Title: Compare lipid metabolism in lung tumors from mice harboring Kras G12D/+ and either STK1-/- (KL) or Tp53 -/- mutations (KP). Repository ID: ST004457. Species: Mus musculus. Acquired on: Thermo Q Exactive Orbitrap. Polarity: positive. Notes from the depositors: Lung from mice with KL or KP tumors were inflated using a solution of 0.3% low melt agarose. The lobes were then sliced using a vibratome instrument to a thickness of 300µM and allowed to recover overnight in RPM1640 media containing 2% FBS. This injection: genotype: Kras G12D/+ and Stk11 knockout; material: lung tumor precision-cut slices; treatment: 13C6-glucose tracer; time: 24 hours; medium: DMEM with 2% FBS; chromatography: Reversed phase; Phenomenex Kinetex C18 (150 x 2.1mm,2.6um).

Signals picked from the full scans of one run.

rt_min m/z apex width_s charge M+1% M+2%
10.65 557.514 1.5e6 7 - - -
10.65 713.534 1.3e6 4 1 46 60
10.65 710.524 1.2e6 4 - - -
10.65 711.527 1.1e6 5 1 73 -
10.66 1604.027 9.9e6 4 1 90 49
10.66 838.559 8.2e6 10 1 52 16
10.66 556.510 1.9e6 7 - - -
10.67 821.532 7.1e6 7 1 53 -
10.67 969.773 6.7e6 23 - - -
10.67 1608.041 2.0e6 4 - - -
10.67 809.541 1.7e6 7 - - -
10.67 770.533 1.5e6 10 - - -
10.67 776.543 1.2e6 6 1 49 -
10.67 786.515 3.8e6 14 - - -
10.67 1766.059 3.5e6 5 1 104 59
10.67 905.514 2.9e6 6 1 50 16
10.67 691.540 2.6e6 12 1 36 41
10.67 678.496 2.5e6 13 - - -
10.67 587.503 2.3e6 6 1 57 -
10.67 1621.051 1.7e6 5 1 95 56
10.67 713.648 1.5e6 19 - - -
10.67 592.470 1.3e6 6 - - -
10.67 930.839 1.3e6 8 - - -
10.67 690.538 1.2e6 7 - - -
10.67 915.609 1.2e6 7 - - -
10.68 822.564 4.2e6 6 1 44 -
10.68 555.292 2.0e6 7 1 34 -
10.69 1580.026 2.4e6 4 1 81 -
10.69 1556.026 2.1e6 10 1 88 47
10.69 797.533 2.1e6 3 - - -
10.69 843.538 1.5e6 6 1 49 -
10.69 800.543 1.1e6 6 - - -
10.70 608.464 4.8e6 5 1 33 -
10.70 712.644 2.6e6 15 - - -
10.71 737.511 6.7e6 4 - - -
10.71 838.542 6.0e6 5 1 37 12
10.71 779.522 4.8e6 5 1 38 14
10.71 773.533 4.4e6 4 1 42 -
10.71 1718.059 3.7e6 5 1 87 68
10.71 1742.058 3.2e6 4 1 112 68
10.71 1430.836 3.1e6 5 1 70 33
10.71 790.560 2.3e6 4 1 51 -
10.71 881.515 1.7e6 4 1 58 -
10.71 583.508 1.6e6 6 1 44 -
10.71 893.616 1.4e6 5 - - -
10.72 755.522 6.4e6 5 1 54 19
10.72 855.569 6.4e6 5 1 47 15
10.72 612.546 2.5e6 11 1 59 -
10.72 614.554 2.5e6 12 1 53 -
10.72 1694.058 2.2e6 3 1 102 55
10.72 750.506 2.2e6 5 1 44 -
10.72 747.536 2.0e6 7 - - -
10.72 753.516 2.0e6 4 1 55 -
10.72 667.501 2.0e6 5 1 45 42
10.72 888.574 1.6e6 4 - - -
10.72 889.602 1.2e6 6 - - -
10.73 664.491 4.6e6 5 1 49 -
10.73 1468.011 3.6e6 7 1 79 51
10.73 616.560 2.1e6 12 1 45 -
10.73 753.574 2.0e6 6 - - -
10.73 891.609 1.3e6 6 - - -
10.73 868.563 1.2e6 5 1 41 -
10.73 765.614 1.2e6 2 - - -
10.74 1516.009 3.2e6 11 1 91 -
10.74 750.564 2.8e6 5 1 47 -
10.74 638.553 2.6e6 7 1 44 -
10.74 853.538 1.6e6 5 1 66 -
10.74 611.543 1.2e6 13 - - -
10.74 874.583 1.2e6 5 - - -
10.74 688.490 3.2e6 5 1 44 -
10.74 811.522 2.6e6 9 - - -
10.74 636.547 2.2e6 8 1 45 -
10.74 782.569 1.4e6 7 - - -
10.74 569.218 1.2e6 4 - - -
10.75 818.563 1.3e7 6 1 39 15
10.75 537.487 1.0e7 5 1 46 10
10.75 801.536 7.1e6 6 1 38 13
10.75 1607.046 4.3e6 5 - - -
10.75 1630.042 3.7e6 6 1 100 -
10.75 817.498 2.8e6 5 1 54 -
10.75 540.498 2.2e6 5 1 41 -
10.75 1654.042 2.1e6 4 1 96 -
10.75 726.527 1.9e6 4 - - -
10.75 830.603 1.7e6 5 - - -
10.75 1678.043 1.7e6 3 1 76 -
10.75 634.540 1.6e6 9 1 59 -
10.75 828.596 1.3e6 7 1 61 -
10.75 709.501 1.3e6 5 - - -
10.76 760.512 9.7e6 15 1 48 18
10.76 729.518 4.3e6 7 - - -
10.76 1582.040 2.6e6 5 1 102 66
10.76 711.537 2.4e6 5 1 67 104
10.76 640.559 1.8e6 6 - - -
10.76 832.610 1.3e6 7 - - -
10.77 1590.026 3.3e6 5 1 103 58
10.77 715.550 2.2e6 7 - - -
10.77 709.530 1.8e6 7 1 54 -
10.78 785.514 8.6e6 20 - - -
10.78 1548.046 5.0e6 5 1 102 43
10.78 1566.026 4.7e6 6 1 100 -
10.78 1498.040 3.2e6 6 - - -
10.78 728.512 3.0e6 8 - - -
10.78 647.422 2.2e6 6 1 64 -
10.78 1531.021 2.0e6 8 - - -
10.78 826.558 1.4e6 9 - - -
10.78 1555.021 1.4e6 6 - - -
10.78 1564.008 1.2e6 5 1 86 -
10.79 753.537 1.4e7 8 1 43 12
10.79 1511.052 7.6e6 7 1 79 41
10.79 926.575 6.3e6 10 - - -
10.79 588.546 5.9e6 8 1 53 -
10.79 580.519 5.8e6 8 - - -
10.79 772.568 2.1e6 8 - - -
10.79 730.521 1.9e6 6 - - -
10.79 610.539 1.9e6 14 - - -
10.79 763.570 1.8e6 8 - - -
10.79 582.526 1.8e6 7 - - -
10.79 1610.060 1.6e6 8 - - -
10.79 1572.047 1.3e6 7 1 83 81
10.79 752.532 1.2e6 5 - - -
10.80 767.552 9.2e6 8 1 27 21
10.80 1559.052 5.0e6 6 1 91 44
10.80 1656.056 2.3e6 8 1 110 60
10.80 1537.056 1.9e6 7 - - -
10.80 778.590 1.5e6 7 1 62 -
10.80 767.583 1.3e6 6 - - -
10.80 827.594 1.2e6 6 - - -
10.80 1500.047 8.9e6 6 1 63 34
10.80 909.548 3.7e6 9 1 55 -
10.80 584.532 3.0e6 8 - - -
10.80 780.597 2.6e6 8 1 53 84
10.80 594.567 2.1e6 9 - - -
10.80 585.537 2.0e6 8 - - -
10.80 806.604 1.3e6 6 1 44 82
10.80 761.564 1.2e6 5 1 68 -
10.81 590.553 6.8e6 8 1 37 -
10.81 512.467 5.7e6 8 1 46 12
10.81 1524.047 5.0e6 6 1 93 46
10.81 770.502 3.6e6 10 - - -
10.81 927.578 3.2e6 10 - - -
10.81 587.544 2.7e6 8 - - -
10.81 1499.041 1.5e6 7 - - -
10.81 1532.026 1.3e6 9 1 80 -
10.81 1503.057 1.3e6 6 - - -
10.82 722.533 1.2e7 6 1 45 15
10.82 725.543 7.4e6 6 1 38 17
10.82 777.537 7.0e6 8 1 47 11
10.82 586.540 4.2e6 8 - - -
10.82 1535.051 4.2e6 5 1 80 -
10.82 806.566 1.9e6 5 1 34 -
10.82 1514.057 1.3e6 6 - - -
10.82 729.504 1.1e6 9 - - -
10.83 794.563 1.3e7 8 1 44 13
10.83 592.560 5.1e6 9 1 28 -
10.83 1632.056 4.2e6 8 - - -
10.83 1449.016 3.3e6 6 1 82 48
10.83 1608.054 3.2e6 9 1 101 -
10.83 800.580 2.7e6 13 - - -
10.83 1473.016 2.2e6 7 1 113 -
10.83 581.522 1.6e6 7 - - -
10.83 737.582 1.4e6 5 1 38 63
10.83 735.575 1.2e6 9 - - -
10.84 704.513 5.5e6 8 - - -
10.84 536.504 1.5e6 5 - - -
10.85 1540.009 1.3e6 8 - - -
10.85 804.596 1.3e6 7 - - -
10.86 861.549 1.2e7 11 - - -
10.86 1633.060 4.7e6 7 1 53 -
10.86 687.495 1.4e6 6 - - -
10.87 878.575 1.2e7 11 - - -
10.87 769.498 6.4e6 10 - - -
10.87 793.499 2.5e6 5 1 46 -
10.87 888.559 6.0e6 7 1 52 -
10.87 905.585 5.9e6 7 1 43 22
10.87 611.475 2.3e6 5 1 54 -
10.87 586.520 2.2e6 5 1 38 -
10.87 916.600 2.0e6 5 1 66 -
10.87 801.584 1.4e6 10 - - -
10.87 950.817 1.3e6 12 - - -
10.87 944.770 1.2e6 8 - - -
10.88 750.564 7.0e6 5 1 38 -
10.88 538.483 3.7e6 6 1 36 -
10.88 902.807 3.5e6 10 1 36 -
10.88 725.559 3.0e6 4 1 37 -
10.88 512.504 1.2e6 4 - - -
10.88 613.482 1.1e6 6 - - -
10.88 907.530 1.1e6 7 - - -
10.89 693.516 1.8e6 8 1 55 -
10.90 920.770 4.7e6 10 1 73 -
10.90 970.782 2.7e6 12 1 76 29
10.90 931.842 2.5e6 9 1 58 -
10.90 772.548 2.0e6 6 1 38 -
10.90 794.722 1.6e6 9 1 55 -
10.90 652.528 1.6e6 5 1 40 -
10.90 844.580 1.2e6 4 - - -
10.91 690.506 9.1e6 9 1 48 10
10.91 821.533 7.4e6 5 1 46 -
10.91 864.560 5.3e6 5 1 39 18
10.91 800.522 5.3e6 5 1 54 -
10.91 924.801 4.5e6 11 - - -
10.91 928.832 3.5e6 12 1 72 -
10.91 1244.785 3.5e6 5 1 63 29
10.91 612.592 3.2e6 9 - - -
10.91 870.754 3.0e6 10 - - -
10.91 566.513 2.2e6 5 1 36 -
10.91 1249.738 2.0e6 5 1 62 -
10.91 1569.044 2.0e6 5 - - -
10.91 1243.752 2.0e6 10 - - -
10.91 881.585 1.7e6 12 - - -
10.91 930.791 1.2e6 10 - - -
10.91 827.663 1.2e6 7 - - -
10.91 951.820 1.2e6 7 1 86 -
10.91 826.594 1.2e6 17 - - -
10.92 568.535 7.2e6 5 1 40 -
10.92 796.548 5.6e6 5 1 41 -
10.92 862.625 4.8e6 6 1 45 18
10.92 892.600 4.2e6 5 1 55 -
10.92 1209.746 3.3e6 6 1 71 -
10.92 735.517 3.1e6 5 1 40 -
10.92 566.418 2.8e6 6 1 29 -
10.92 844.614 2.1e6 5 1 54 -
10.93 629.532 6.4e6 10 1 27 -
10.93 752.543 4.2e6 5 - - -
10.93 757.574 2.1e6 5 1 37 -
10.93 1025.681 1.8e6 5 1 36 -
10.93 520.509 1.2e6 6 - - -
10.94 820.579 7.6e6 5 1 40 14
10.94 1546.056 5.6e6 4 1 84 42
10.94 1570.057 5.4e6 4 1 79 50
10.94 796.578 4.0e6 5 1 42 -
10.94 834.527 3.7e6 8 - - -
10.94 749.532 3.4e6 3 1 34 -
10.94 1594.058 1.8e6 4 1 94 50
10.94 637.490 1.6e6 4 1 36 -
10.94 882.588 1.2e6 8 - - -
10.94 683.570 1.2e6 5 - - -
10.94 685.576 1.1e6 4 1 49 -
10.95 810.528 7.0e6 13 - - -
10.95 714.505 6.9e6 5 1 50 -
10.95 634.480 5.1e6 5 1 54 15
10.95 713.511 5.0e6 5 - - -
10.95 510.488 4.6e6 7 1 40 -
10.95 803.553 3.5e6 5 1 40 15
10.95 1024.677 3.3e6 5 - - -
10.95 925.804 2.9e6 12 - - -
10.95 819.514 2.3e6 5 1 49 -
10.95 779.552 2.1e6 4 1 50 -
10.95 822.745 2.1e6 12 - - -
10.95 871.758 1.9e6 12 - - -
10.95 824.580 1.8e6 5 - - -
10.95 613.596 1.7e6 9 - - -
10.95 779.532 1.6e6 3 - - -
10.95 687.583 1.3e6 3 - - -
10.95 639.497 1.2e6 4 - - -
10.95 716.553 1.1e6 4 - - -
10.96 731.532 7.2e6 12 1 42 -
10.96 776.522 6.2e6 5 1 52 15
10.96 799.567 1.3e6 11 - - -
10.97 1666.079 1.2e6 3 1 79 52
10.98 1451.032 8.9e6 4 1 83 -
10.98 1475.032 4.2e6 4 1 87 45
10.98 1642.079 2.8e6 4 1 100 58
10.98 637.519 2.5e6 4 1 46 -
10.98 928.591 2.5e6 7 1 60 -
10.98 705.553 2.4e6 5 1 56 -
10.98 891.535 2.0e6 4 1 51 -
10.98 914.574 1.9e6 5 1 49 -
10.98 911.564 1.6e6 6 1 62 -
10.98 752.561 1.2e6 11 - - -
10.98 1457.053 1.2e6 7 - - -
10.99 613.518 4.6e6 5 1 44 -
10.99 811.532 3.8e6 8 - - -
10.99 1425.017 2.8e6 5 1 86 -
10.99 1738.099 1.4e6 4 1 99 -
11.00 780.538 9.9e6 8 - - -
11.00 873.547 1.7e6 5 1 50 -
11.00 863.583 1.5e6 6 - - -
11.00 1714.099 1.2e6 3 1 106 -
11.00 616.528 1.2e6 4 - - -
11.01 890.574 2.2e6 6 1 58 -
11.01 1456.049 1.3e6 6 - - -
11.01 1592.062 2.4e6 5 1 104 -
11.01 1523.053 2.1e6 5 1 71 -
11.02 700.488 5.7e6 7 1 37 -
11.02 1568.063 3.2e6 5 1 89 -
11.02 821.553 3.1e6 6 - - -
11.02 709.609 3.1e6 9 - - -
11.02 561.524 2.1e6 6 1 42 -
11.02 768.637 2.0e6 6 1 61 -
11.02 1352.995 1.1e6 5 1 59 -
11.03 855.653 5.7e6 6 - - -
11.03 575.584 3.6e6 5 - - -
11.03 755.532 3.5e6 9 1 45 92
11.03 557.523 3.3e6 6 - - -
11.03 862.580 3.0e6 7 - - -
11.03 752.582 2.9e6 5 1 46 -
11.03 743.585 1.9e6 6 - - -
11.03 1496.042 1.8e6 6 1 75 -
11.03 735.557 1.3e6 6 - - -
11.03 1433.124 1.3e6 5 1 102 72
11.03 757.631 1.2e6 5 - - -
11.04 582.607 6.1e6 6 1 26 -
11.04 739.571 2.7e6 7 - - -
11.05 1446.027 8.5e6 5 1 86 46
11.05 1407.036 8.1e6 5 1 93 49
11.05 580.600 8.0e6 6 1 45 -
11.05 560.533 6.5e6 6 - - -
11.05 758.603 4.6e6 5 1 44 75
11.05 572.574 3.9e6 6 - - -
11.05 584.614 2.5e6 6 - - -
11.05 737.564 2.0e6 4 - - -
11.05 766.630 1.6e6 4 1 60 -
11.05 1458.063 1.6e6 5 - - -
11.05 753.617 1.5e6 4 1 55 97
11.05 764.624 1.3e6 4 1 61 -
11.05 1468.098 1.2e6 6 - - -
11.05 745.590 1.2e6 6 - - -
11.06 568.560 1.4e7 6 1 39 -
11.06 562.540 1.2e7 6 - - -
11.06 729.537 1.1e7 5 1 40 -
11.06 565.550 9.5e6 6 - - -
11.06 578.593 8.7e6 6 1 48 -
11.06 563.543 8.3e6 6 - - -
11.06 576.587 8.0e6 6 1 54 -
11.06 561.537 5.8e6 6 - - -
11.06 574.580 5.3e6 6 - - -
11.06 559.530 4.1e6 6 - - -
11.06 558.526 3.6e6 7 - - -
11.06 756.597 3.4e6 6 1 67 -
11.06 754.589 2.7e6 5 1 71 -
11.06 856.656 2.6e6 5 - - -
11.06 573.577 2.6e6 6 - - -
11.06 770.644 2.3e6 5 1 51 89
11.06 1462.078 1.9e6 3 1 59 86
11.06 762.616 1.9e6 6 - - -
11.06 745.560 1.8e6 5 - - -
11.06 774.657 1.8e6 6 - - -
11.06 750.577 1.5e6 4 1 69 -
11.06 751.610 1.3e6 5 1 75 -
11.06 1566.078 1.3e6 4 - - -
11.06 749.603 1.2e6 5 - - -
11.06 1461.071 1.2e6 6 - - -
11.07 613.271 9.0e6 4 1 19 -
11.07 570.567 7.7e6 6 1 36 -
11.07 745.498 4.1e6 5 1 38 -
11.07 840.576 3.2e6 10 - - -
11.07 1560.058 3.1e6 4 1 73 44
11.07 738.565 2.4e6 5 - - -
11.07 820.548 1.8e6 6 - - -
11.07 825.648 1.7e6 6 1 62 -
11.08 748.548 7.5e6 5 1 39 -
11.08 1081.699 7.2e6 5 1 66 22
11.08 857.585 3.9e6 5 1 43 -
11.08 787.528 3.1e6 6 1 36 -
11.08 823.548 2.7e6 6 1 76 -
11.08 778.558 2.4e6 5 1 54 -
11.08 802.558 1.4e6 4 - - -
11.08 761.614 1.3e6 6 - - -
11.08 1467.094 1.2e6 6 - - -
11.08 805.536 4.4e6 5 1 46 -
11.08 772.549 4.1e6 4 1 42 -
11.08 840.557 4.1e6 5 1 47 23
11.08 739.527 3.6e6 6 - - -
11.08 786.528 3.3e6 11 - - -
11.08 776.579 2.3e6 5 1 45 -
11.08 895.569 2.1e6 4 1 54 -
11.08 741.576 2.0e6 7 1 59 -
11.08 635.539 1.9e6 5 1 64 -
11.08 719.531 1.4e6 8 - - -
11.08 768.517 1.4e6 5 - - -
11.08 649.401 1.3e6 4 - - -
11.08 733.538 1.1e6 13 - - -
11.09 1065.704 7.1e6 4 1 54 19
11.09 589.518 6.9e6 5 1 53 -
11.09 781.540 5.5e6 11 1 44 18
11.09 802.538 5.4e6 6 1 58 15
11.09 730.527 4.2e6 6 - - -
11.09 736.512 3.9e6 6 1 38 -
11.09 816.575 3.8e6 4 1 49 -
11.09 713.598 2.9e6 5 - - -
11.09 798.564 2.3e6 6 - - -
11.09 636.459 2.3e6 6 - - -
11.09 512.503 2.2e6 6 - - -
11.09 794.533 1.7e6 7 - - -
11.09 761.532 1.7e6 4 - - -
11.09 841.578 1.6e6 10 - - -
11.10 711.592 2.5e6 5 1 42 -
11.10 1595.084 1.2e6 5 - - -
11.10 793.548 1.1e6 5 - - -
11.11 1472.042 4.9e6 4 1 95 50
11.11 1586.073 2.8e6 5 1 85 -
11.11 1478.059 2.6e6 4 - - -
11.11 905.593 2.4e6 6 - - -
11.11 715.605 2.2e6 4 1 37 58
11.11 709.585 1.9e6 4 - - -
11.11 1434.053 1.9e6 3 - - -
11.11 1424.068 1.5e6 3 1 105 -
11.11 732.552 1.4e6 6 - - -
11.11 1480.068 1.4e6 4 1 49 -
11.12 716.521 8.7e6 9 1 45 12
